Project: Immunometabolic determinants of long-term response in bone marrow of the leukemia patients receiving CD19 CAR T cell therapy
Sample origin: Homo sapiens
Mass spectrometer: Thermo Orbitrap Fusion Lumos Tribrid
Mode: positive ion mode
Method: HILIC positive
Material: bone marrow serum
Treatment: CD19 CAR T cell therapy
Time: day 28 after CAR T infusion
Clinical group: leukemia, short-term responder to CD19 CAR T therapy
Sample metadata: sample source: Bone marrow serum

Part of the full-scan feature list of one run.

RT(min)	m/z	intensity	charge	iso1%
8.90	269.0746	1.6e5	-	-
8.90	241.1296	1.6e5	-	-
8.91	118.0862	6.0e5	-	-
8.91	308.0153	2.7e5	-	-
8.91	261.1445	2.4e5	-	-
8.91	214.0563	2.4e5	-	-
8.91	341.2663	1.6e5	-	-
8.92	125.1073	7.8e5	-	-
8.92	259.1401	4.1e5	-	-
8.92	111.0745	3.6e5	-	-
8.93	214.0062	3.6e5	-	-
8.93	227.0337	2.1e5	-	-
8.94	83.0603	1.3e6	-	-
8.94	102.0549	1.2e6	-	-
8.94	95.0603	6.9e5	-	-
8.94	175.0713	6.5e5	-	-
8.94	361.0593	6.0e5	-	-
8.94	156.0825	5.4e5	-	-
8.94	359.0495	5.3e5	-	-
8.94	381.0314	3.5e5	-	-
8.94	172.1079	2.9e5	-	-
8.94	339.0773	2.7e5	-	-
8.94	361.0451	1.7e5	-	-
8.94	247.1290	1.6e5	-	-
8.95	124.0869	1.8e6	-	-
8.95	106.0862	8.2e5	-	-
8.95	241.0490	3.9e5	-	-
8.97	162.0760	1.1e6	-	-
8.97	256.0927	3.9e5	-	-
8.97	210.9931	2.8e5	-	-
8.97	122.0712	2.4e5	-	-
8.97	250.1779	2.1e5	-	-
8.98	238.0921	6.3e5	-	-
8.98	204.1473	3.4e5	-	-
8.98	144.0655	2.3e5	-	-
8.98	260.0740	2.1e5	-	-
8.98	106.0498	1.5e5	-	-
8.99	158.1286	6.2e5	1	7
8.99	192.0743	4.7e5	-	-
8.99	225.1323	3.5e5	-	-
8.99	175.0534	2.4e5	-	-
8.99	275.1350	2.0e5	-	-
9.00	178.0587	1.8e6	1	7
9.00	140.0018	1.6e6	-	-
9.00	200.0406	9.6e5	-	-
9.00	293.9997	8.0e5	1	9
9.00	367.0657	3.7e5	1	18
9.00	93.0447	3.7e5	-	-
9.00	309.9735	2.5e5	-	-
9.00	379.0847	2.2e5	-	-
9.00	389.0480	2.0e5	-	-
9.01	198.0485	8.7e5	-	-
9.01	157.0737	4.3e5	-	-
9.01	331.9552	2.1e5	-	-
9.01	216.1455	2.0e5	-	-
9.02	219.0976	9.2e5	-	-
9.02	142.9480	3.6e5	-	-
9.02	129.1022	3.0e5	-	-
9.02	156.0715	2.6e5	-	-
9.02	82.0525	2.5e5	-	-
9.03	260.1970	9.8e5	-	-
9.03	125.1073	6.4e5	-	-
9.03	276.0105	2.6e5	-	-
9.03	156.0876	1.6e5	-	-
9.04	124.0869	1.4e6	-	-
9.04	81.0447	6.0e5	-	-
9.04	273.0210	4.2e5	-	-
9.04	510.0809	1.5e5	-	-
9.05	376.9933	1.4e6	1	12
9.05	130.0498	1.2e6	-	-
9.05	380.9892	5.3e5	-	-
9.05	365.1739	2.7e5	-	-
9.05	398.9753	2.2e5	-	-
9.05	317.1457	2.2e5	-	-
9.05	315.0800	2.0e5	-	-
9.05	178.0087	2.0e5	-	-
9.06	188.1758	1.7e6	1	10
9.06	134.0447	6.5e5	-	-
9.06	351.1584	2.9e5	-	-
9.07	108.0556	1.3e6	-	-
9.07	173.0784	8.2e5	-	-
9.07	245.1133	2.6e5	-	-
9.08	130.0498	9.8e5	-	-
9.08	389.9733	6.5e5	-	-
9.08	465.9680	2.7e5	-	-
9.08	210.1213	2.6e5	-	-
9.08	479.0463	2.0e5	-	-
9.08	99.0552	1.6e5	-	-
9.09	344.0141	1.6e6	1	11
9.09	143.1179	6.2e5	-	-
9.09	363.0359	4.9e5	-	-
9.09	614.7815	4.3e5	2	77
9.09	228.0198	3.8e5	-	-
9.09	258.0298	3.1e5	-	-
9.09	178.2878	3.1e5	-	-
9.09	371.9973	3.0e5	-	-
9.09	300.0245	2.3e5	-	-
9.09	501.0787	2.0e5	1	24
9.10	324.0016	7.4e5	-	-
9.10	228.1959	2.9e5	-	-
9.10	294.1338	2.1e5	-	-
9.10	296.0734	2.0e5	-	-
9.10	355.2454	1.6e5	-	-
9.10	180.0877	1.6e5	-	-
9.11	632.3014	5.8e5	2	62
9.11	252.0197	4.3e5	1	10
9.11	443.9862	4.3e5	-	-
9.11	269.0995	2.1e5	-	-
9.11	365.9959	1.9e5	-	-
9.12	388.2304	7.4e5	1	24
9.12	139.9879	5.5e5	-	-
9.12	231.0977	2.6e5	-	-
9.13	357.2496	1.1e6	1	14
9.13	675.8177	9.4e5	-	-
9.13	349.0175	7.6e5	-	-
9.13	274.0922	3.6e5	-	-
9.13	351.0131	2.9e5	-	-
9.13	156.1131	2.4e5	-	-
9.13	292.1029	1.6e5	-	-
9.14	246.1813	6.4e5	-	-
9.14	268.1028	3.7e5	-	-
9.14	227.0640	3.5e5	-	-
9.14	187.0714	3.4e5	-	-
9.14	262.1035	2.6e5	-	-
9.14	288.1196	2.2e5	-	-
9.14	522.2026	2.1e5	-	-
9.14	243.0977	2.0e5	-	-
9.14	527.1580	2.0e5	-	-
9.14	226.1803	1.9e5	-	-
9.14	261.1084	1.8e5	-	-
9.15	336.1405	2.5e5	-	-
9.15	266.1387	1.8e5	-	-
9.16	130.0862	1.5e6	-	-
9.16	84.0807	1.1e6	1	6
9.16	98.0963	5.7e5	-	-
9.16	156.0833	1.7e5	-	-
9.18	130.0499	7.8e5	-	-
9.18	305.1458	6.6e5	-	-
9.18	320.0830	3.8e5	-	-
9.18	302.1349	2.9e5	-	-
9.18	296.0736	1.8e5	-	-
9.19	235.0926	6.9e5	-	-
9.19	253.0796	1.6e5	-	-
9.20	189.1347	1.7e6	1	7
9.20	108.0556	5.6e5	-	-
9.20	339.0792	4.7e5	-	-
9.20	374.1292	3.3e5	-	-
9.20	288.2535	2.7e5	-	-
9.20	379.0848	1.9e5	-	-
9.21	244.1908	1.5e5	-	-
9.22	126.1364	1.1e6	-	-
9.22	124.0869	8.7e5	-	-
9.22	744.3216	8.1e5	2	62
9.22	233.1497	5.1e5	-	-
9.22	81.0447	4.0e5	-	-
9.22	178.2895	3.9e5	-	-
9.22	144.1019	1.9e5	-	-
9.22	262.1036	7.4e5	-	-
9.22	80.1310	7.2e5	1	6
9.22	219.1341	6.4e5	-	-
9.22	246.1450	5.7e5	-	-
9.22	317.1821	4.6e5	-	-
9.22	247.1402	4.3e5	-	-
9.22	284.0855	1.6e5	-	-
9.23	221.0770	8.7e5	-	-
9.23	304.0399	5.7e5	-	-
9.23	161.0380	1.6e5	-	-
9.24	191.1390	5.8e5	-	-
9.24	386.1082	3.9e5	-	-
9.24	252.1344	1.9e5	-	-
9.25	158.0924	1.6e6	1	6
9.25	139.9879	5.2e5	-	-
9.25	179.0905	4.0e5	-	-
9.25	319.1248	2.4e5	-	-
9.25	273.0871	2.3e5	-	-
9.25	232.1292	1.9e5	-	-
9.25	157.1083	1.9e5	-	-
9.25	114.1025	1.6e5	-	-
9.26	447.1978	7.4e5	-	-
9.26	295.0684	5.4e5	-	-
9.26	238.0382	3.6e5	-	-
9.26	72.0807	2.5e5	-	-
9.26	303.1664	1.9e5	-	-
9.27	111.0553	1.3e6	-	-
9.27	574.2942	8.8e5	1	24
9.27	146.0925	5.2e5	-	-
9.27	248.0878	3.7e5	-	-
9.27	112.0869	3.6e5	-	-
9.27	419.1920	3.3e5	-	-
9.27	145.1085	2.7e5	-	-
9.27	237.0363	2.3e5	-	-
9.27	308.1089	1.9e5	-	-
9.28	126.1364	1.0e6	-	-
9.28	489.1529	6.2e5	1	17
9.28	267.0622	5.6e5	-	-
9.28	391.1858	5.1e5	-	-
9.28	174.0876	3.1e5	-	-
9.28	112.0756	1.8e5	-	-
9.29	169.0947	8.1e5	-	-
9.29	245.0804	6.4e5	-	-
